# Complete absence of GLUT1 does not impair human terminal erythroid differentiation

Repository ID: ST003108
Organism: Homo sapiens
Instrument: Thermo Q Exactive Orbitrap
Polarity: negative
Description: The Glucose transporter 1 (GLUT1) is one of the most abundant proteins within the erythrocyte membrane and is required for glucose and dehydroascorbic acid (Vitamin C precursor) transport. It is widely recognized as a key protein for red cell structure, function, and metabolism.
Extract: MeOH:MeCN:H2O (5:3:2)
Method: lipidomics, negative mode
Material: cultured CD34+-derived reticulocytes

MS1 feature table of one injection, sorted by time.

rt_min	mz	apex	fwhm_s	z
4.82	270.9426	1.3e4	6	-
4.82	164.8882	1.3e4	6	-
4.82	331.9953	1.1e4	4	-
4.82	182.9496	1.1e4	5	-
4.82	949.1646	1.0e4	13	-
4.82	331.1764	9.2e3	4	-
4.82	311.2958	9.1e3	8	-
4.82	167.1068	7.8e3	6	-
4.82	247.0175	2.4e4	7	-
4.82	410.9876	1.8e4	7	-
4.82	1222.3683	1.7e4	2	-
4.82	217.9008	1.6e4	9	-
4.82	255.2468	1.5e4	5	-
4.82	1387.1866	1.2e4	4	-
4.82	786.5297	1.2e4	8	-
4.82	189.0762	1.0e4	6	-
4.82	267.1967	9.1e3	12	-
4.82	261.0980	8.8e3	4	-
4.82	231.1430	7.5e3	3	-
4.82	180.0658	6.7e3	2	-
4.83	246.9811	4.1e4	7	-
4.83	285.2709	2.1e4	8	-
4.83	255.2221	1.8e4	8	-
4.83	1069.6981	1.5e4	4	-
4.83	1222.5123	1.4e4	4	-
4.83	286.9738	1.1e4	5	-
4.83	283.2582	1.1e4	7	-
4.83	311.2230	9.8e3	5	-
4.83	877.1287	8.9e3	8	-
4.84	249.9557	1.1e4	10	-
4.84	289.9485	1.1e4	8	-
4.84	1086.1301	8.5e3	8	-
4.84	241.9586	8.2e3	4	-
4.84	1069.3210	1.8e4	3	-
4.84	352.9457	1.3e4	5	-
4.84	746.1379	7.0e3	7	-
4.85	239.1651	1.0e4	8	-
4.85	364.9610	9.5e3	5	-
4.85	221.1543	8.3e3	5	-
4.85	162.9389	7.1e3	4	-
4.85	150.0080	6.8e3	5	-
4.86	166.0218	9.3e3	8	-
4.86	204.9702	8.3e3	3	-
4.86	165.0548	8.0e3	8	-
4.86	283.2479	7.1e3	4	-
4.87	243.1964	8.6e3	9	-
4.87	283.0289	7.1e3	2	-
4.87	1118.2118	9.1e3	9	-
4.89	803.1064	1.1e4	13	-
4.89	1157.1681	9.3e3	3	-
4.89	562.9062	8.6e3	7	-
4.89	1085.1282	8.2e3	5	-
4.89	214.1445	7.0e3	2	-
4.89	320.0625	9.6e3	9	-
4.90	255.2457	9.8e3	3	-
4.92	878.1263	7.8e3	3	-
4.92	445.0847	6.2e3	2	-
4.93	139.0389	6.0e3	2	-
4.93	333.8560	8.1e3	3	-
4.94	167.0368	7.3e3	4	-
4.94	327.2540	7.0e3	2	-
4.95	283.0287	6.2e3	3	-
4.97	1179.1766	8.7e3	8	-
4.97	182.1179	8.1e3	7	-
